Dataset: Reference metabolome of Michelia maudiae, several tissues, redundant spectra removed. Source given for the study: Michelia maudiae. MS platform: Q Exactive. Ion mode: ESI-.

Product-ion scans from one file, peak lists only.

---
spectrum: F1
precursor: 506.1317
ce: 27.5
mz: [59.013,64.018,65.997,71.013,73.028,85.028,93.034,101.024,113.024,117.034,119.049,122.024,122.037,133.065,134.024,145.029,150.032,161.060,162.019,163.040,177.055,180.030,187.040,205.051,325.093,342.083,360.095,506.131]
height: [10,2,2,8,2,5,3,4,6,5,29,2,2,3,4,22,32,8,3,31,7,7,7,9,3,12,9,100]

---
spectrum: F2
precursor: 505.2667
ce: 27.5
mz: [58.005,59.013,71.013,72.992,73.028,85.028,89.023,99.008,101.023,113.024,119.034,125.024,131.034,143.034,149.045,161.045,191.056,221.067,251.078,271.025,300.028,301.035,463.220,505.268]
height: [3,70,63,4,17,8,100,35,45,14,8,6,23,3,82,5,20,4,9,6,11,5,6,27]

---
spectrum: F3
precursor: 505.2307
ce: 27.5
mz: [59.013,61.987,71.013,73.028,75.008,83.013,85.028,87.008,89.023,97.029,99.008,101.023,113.024,119.034,124.016,125.024,136.016,143.034,151.039,161.045,205.071,331.177,343.119,373.188,445.208,463.219,464.223,505.227]
height: [100,59,52,20,12,7,29,11,35,5,11,38,24,11,23,9,8,10,12,12,7,24,16,6,25,99,13,12]

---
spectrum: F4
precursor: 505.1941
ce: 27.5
mz: [59.013,61.987,71.013,101.023,150.032,161.024,176.047,179.035,191.071,194.058,198.041,209.082,210.086]
height: [88,5,4,5,4,14,9,20,4,25,4,100,6]

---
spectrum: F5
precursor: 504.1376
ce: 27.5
mz: [59.013,116.928,138.032,150.032,182.022,197.045,198.041,199.044,340.068,504.137]
height: [4,4,16,26,3,3,100,5,4,21]

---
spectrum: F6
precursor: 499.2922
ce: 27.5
mz: [59.013,70.087,71.013,89.023,101.024,113.023,117.034,119.049,120.053,121.029,145.029,146.032,161.045,163.040,257.155,271.228,277.218,278.221,291.234,297.150,301.144,315.161,319.228,455.275,461.198,461.263,462.201,463.203]
height: [87,14,5,4,5,6,12,26,4,3,62,9,4,27,4,4,85,10,10,17,7,4,4,4,100,5,20,20]

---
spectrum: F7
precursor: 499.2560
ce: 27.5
mz: [59.013]
height: [100]

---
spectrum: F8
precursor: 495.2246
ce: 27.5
mz: [59.013,71.013,89.024,117.034,119.049,121.029,145.029,163.040,315.161,316.165]
height: [4,4,5,4,18,4,21,19,100,12]

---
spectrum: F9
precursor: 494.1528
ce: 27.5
mz: [61.987]
height: [100]

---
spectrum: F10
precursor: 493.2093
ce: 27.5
mz: [59.013,71.013,133.029,135.045,161.024,162.027,179.035,493.209]
height: [5,4,27,7,100,5,5,74]

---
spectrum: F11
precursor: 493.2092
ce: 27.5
mz: [59.013,71.013,101.023,133.029,135.045,161.024,162.027,179.035,331.156,493.209]
height: [6,5,3,25,7,100,5,4,4,78]

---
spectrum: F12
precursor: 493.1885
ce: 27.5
mz: [117.034,119.049,133.029,134.037,135.045,137.024,145.029,161.024,162.027,163.039,179.035,205.050,285.113,313.145,314.149,315.161,329.140,331.156,347.151,493.188]
height: [2,11,19,4,28,3,12,71,3,12,16,3,3,22,3,4,5,18,3,100]

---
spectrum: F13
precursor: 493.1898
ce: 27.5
mz: [133.029,135.044,145.029,161.024,162.027,313.145,331.156,332.159,493.188]
height: [19,5,4,100,5,5,48,5,75]

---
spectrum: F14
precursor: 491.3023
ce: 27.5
mz: [117.034,119.049,145.029,146.032,163.040,255.233,271.229,331.265,399.255,400.258,417.266,418.270,491.303]
height: [19,10,100,5,7,12,8,8,27,4,19,3,46]

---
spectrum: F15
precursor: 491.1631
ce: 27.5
mz: [71.013,89.023,131.034,149.045,150.048,191.056,193.059]
height: [4,21,5,100,3,9,4]

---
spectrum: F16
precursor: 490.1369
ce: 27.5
mz: [61.987,119.049,145.029,427.141]
height: [100,3,3,7]

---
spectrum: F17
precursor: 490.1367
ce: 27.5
mz: [59.013,61.987,427.141,448.228]
height: [5,100,4,5]

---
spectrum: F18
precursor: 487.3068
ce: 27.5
mz: [59.013,71.013,73.028,85.029,89.023,95.013,96.959,101.023,113.023,119.050,133.029,135.045,161.024,161.045,179.034,191.055,203.034,221.066,281.065,410.787,451.329,487.307]
height: [4,3,1,1,1,1,1,1,1,1,1,3,3,1,2,2,1,1,1,1,1,100]

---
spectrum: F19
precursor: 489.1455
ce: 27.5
mz: [135.044,161.024,191.002,205.990,216.982,222.993,230.997,233.013,234.993,248.972,258.993,277.004,278.007,331.156,429.124,430.127]
height: [4,4,17,9,8,6,5,15,19,8,8,64,4,8,100,14]

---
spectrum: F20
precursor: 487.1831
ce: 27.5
mz: [59.013,71.013,73.028,83.013,85.028,87.008,89.023,101.024,113.024,119.035,133.029,135.045,161.024,161.045,164.048,179.035,179.071,315.182,316.185,357.193,358.196,472.145]
height: [44,21,29,4,8,4,8,19,6,5,4,7,12,35,5,6,4,100,8,71,7,4]

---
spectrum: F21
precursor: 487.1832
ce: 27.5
mz: [59.013,61.987,71.013,73.028,78.958,83.013,85.028,87.008,89.023,96.969,101.023,113.024,119.034,133.028,135.044,149.060,161.024,161.045,179.034,203.035,315.182,316.186,357.192,358.197]
height: [45,8,20,28,9,3,8,4,7,4,20,5,4,4,13,8,12,34,11,5,100,9,44,5]

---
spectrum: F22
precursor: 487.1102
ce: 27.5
mz: [59.013,60.992,88.987,135.045,149.060,150.063,161.024,179.035,353.125]
height: [4,14,100,3,56,4,6,4,6]

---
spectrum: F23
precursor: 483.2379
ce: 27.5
mz: [59.013,61.987,71.013,73.028,85.028,89.023,101.023,125.023,126.055,135.044,145.004,161.024,168.066,177.017,179.035,295.940,400.121,447.221,483.240]
height: [60,22,19,15,13,9,19,15,10,24,9,30,10,11,11,7,16,9,100]

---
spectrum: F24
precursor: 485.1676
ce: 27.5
mz: [59.013,71.013,99.008,149.060,150.064,233.067,293.087,335.099,425.146,443.156]
height: [7,3,3,100,5,6,4,4,3,7]

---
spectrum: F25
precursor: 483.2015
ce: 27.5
mz: [57.033,59.013,61.987,71.013,73.028,85.028,89.023,101.024,113.023,125.023,126.055,133.029,135.044,149.045,161.023,161.045,177.019,179.034,211.823,223.898,225.799,315.181,447.224,448.227,475.092,483.201]
height: [2,23,6,14,5,9,7,15,6,6,3,6,4,3,7,4,3,3,2,2,3,3,58,8,3,100]

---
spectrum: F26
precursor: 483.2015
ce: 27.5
mz: [59.013,61.987,71.013,73.028,78.958,85.029,89.023,96.969,101.023,113.024,133.029,135.044,152.995,161.024,161.045,171.006,447.224,448.229]
height: [12,6,11,5,55,5,5,8,6,6,4,5,100,11,5,4,34,4]

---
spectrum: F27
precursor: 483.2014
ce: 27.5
mz: [59.013,71.013,73.028,78.958,83.013,85.028,89.023,99.008,101.024,113.023,133.029,135.045,152.995,161.024,161.045,179.034,315.181,392.122,447.225,448.228]
height: [11,18,6,10,3,7,7,4,11,11,3,6,17,7,7,3,5,6,100,15]

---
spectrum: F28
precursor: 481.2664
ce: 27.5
mz: [59.013,71.013,72.992,73.028,83.013,85.028,87.008,89.023,93.034,99.008,101.023,113.024,119.034,133.029,135.045,145.029,161.024,161.045,166.051,179.035,191.056,192.059,227.071,243.066,315.110,421.247,463.256,481.267]
height: [47,20,2,6,2,10,3,7,5,2,16,8,2,2,11,7,10,2,2,3,19,5,3,2,3,3,3,100]

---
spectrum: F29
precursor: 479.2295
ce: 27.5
mz: [59.013,71.013,78.958,89.023,117.034,145.029,171.006,299.166,300.169]
height: [5,5,14,6,5,35,4,100,12]

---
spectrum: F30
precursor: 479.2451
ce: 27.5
mz: [59.013,78.958,97.065,119.049,121.029,133.029,145.029,146.037,147.045,148.053,173.060,174.032,175.039,192.042,249.092,251.108,265.124,267.140,268.143,277.087,280.237,281.240,282.242,293.119,311.130,312.132,315.160,479.244]
height: [2,3,3,2,23,2,2,2,7,5,7,11,2,2,2,6,7,23,3,2,5,4,3,9,14,2,2,100]

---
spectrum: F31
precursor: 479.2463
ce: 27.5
mz: [121.029,122.032]
height: [100,4]

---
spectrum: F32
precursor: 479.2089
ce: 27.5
mz: [117.034,119.049,145.029,145.065,163.040,164.043,315.161,479.205]
height: [5,67,14,3,100,6,26,18]

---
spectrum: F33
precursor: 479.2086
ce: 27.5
mz: [117.034,119.049,120.053,121.029,145.029,163.040,164.043,315.161,479.208]
height: [5,67,3,5,13,100,6,25,18]

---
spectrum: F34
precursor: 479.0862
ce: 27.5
mz: [59.013,109.029,133.029,134.032,135.044,139.003,151.003,152.011,161.024,162.027,163.003,163.029,178.998,227.034,231.030,243.031,270.017,271.026,272.031,273.040,287.020,288.027,299.020,316.023,317.030,359.105,389.114,479.083]
height: [7,5,17,6,9,5,6,4,42,24,3,14,8,4,3,8,5,25,7,4,11,7,25,46,29,5,4,100]

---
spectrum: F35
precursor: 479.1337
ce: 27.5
mz: [59.013,71.013,89.023,149.060,150.064,293.089,443.157]
height: [4,4,3,100,5,5,20]

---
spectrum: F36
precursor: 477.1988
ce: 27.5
mz: [59.013,71.013,73.028,85.028,101.023,113.023,121.029,161.045,166.063,167.066,181.087,182.090,235.083,417.178]
height: [92,12,4,4,8,5,10,18,83,5,100,8,13,13]

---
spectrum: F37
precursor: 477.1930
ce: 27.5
mz: [117.034,119.049,145.029,146.032,162.838,163.040,313.145,331.156,477.193]
height: [24,23,100,5,3,18,5,3,61]

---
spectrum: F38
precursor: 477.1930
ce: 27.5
mz: [117.034,119.049,121.029,133.029,135.045,145.029,146.032,161.024,163.040,313.146,331.156,332.159,477.192]
height: [14,27,2,12,3,73,4,42,23,3,41,5,100]

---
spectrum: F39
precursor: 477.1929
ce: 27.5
mz: [117.034,133.029,134.037,135.045,137.024,145.029,146.032,161.024,162.027,179.034,315.161,331.156,332.159,477.193]
height: [9,18,3,5,2,64,4,57,3,3,2,55,6,100]

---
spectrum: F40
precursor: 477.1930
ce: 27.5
mz: [117.034,119.049,145.029,146.032,163.040,331.156,477.193]
height: [24,6,100,5,5,9,94]

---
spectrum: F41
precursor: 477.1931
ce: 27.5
mz: [117.034,119.049,120.053,145.029,146.032,162.839,163.040,247.098,313.145,357.136,477.193]
height: [30,75,3,100,5,4,27,5,12,8,95]

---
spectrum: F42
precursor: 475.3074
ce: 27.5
mz: [57.033,83.013,125.024,126.027,475.307]
height: [7,9,100,3,12]

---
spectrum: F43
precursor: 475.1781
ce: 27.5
mz: [117.034,119.050,145.029,146.032,160.842,163.040,329.140,475.177]
height: [24,6,100,5,19,4,3,55]

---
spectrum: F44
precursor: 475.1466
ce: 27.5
mz: [59.013,81.033,123.044,125.024,167.035,168.038,181.050,191.035,209.045,378.114,475.147]
height: [5,4,33,6,100,5,3,20,7,4,42]

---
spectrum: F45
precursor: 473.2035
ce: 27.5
mz: [55.017,59.012,71.013,73.028,83.013,85.028,87.008,89.023,95.013,99.008,101.023,113.024,119.034,121.029,124.016,135.044,147.045,149.060,159.029,161.024,161.045,165.055,166.059,311.151]
height: [4,28,38,10,6,18,3,8,4,5,30,16,4,4,5,5,7,10,4,9,17,100,5,8]

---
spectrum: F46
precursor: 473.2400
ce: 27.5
mz: [59.013]
height: [100]

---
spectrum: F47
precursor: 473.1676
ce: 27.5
mz: [149.060,150.064,311.114]
height: [100,5,19]

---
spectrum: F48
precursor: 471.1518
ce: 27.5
mz: [59.013,71.013,101.024,117.034,119.050,121.029,145.029,146.032,161.060,163.040,187.040,205.051,471.151]
height: [7,3,3,25,22,4,100,4,3,71,7,4,5]

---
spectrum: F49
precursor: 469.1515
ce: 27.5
mz: [59.013,117.034,119.049,145.029,146.032,163.040,263.093,409.130,410.133,469.151]
height: [7,28,50,100,5,47,3,65,9,27]

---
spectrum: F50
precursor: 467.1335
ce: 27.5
mz: [63.081,135.044,153.018,293.088,467.130]
height: [21,19,21,42,100]

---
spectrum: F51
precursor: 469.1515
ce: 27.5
mz: [59.013,117.034,119.049,120.053,121.029,133.029,145.029,146.032,161.024,163.040,164.043,187.040,263.092,305.103,409.130,410.134,469.150]
height: [9,33,63,3,3,4,100,5,7,60,4,3,4,7,71,11,21]
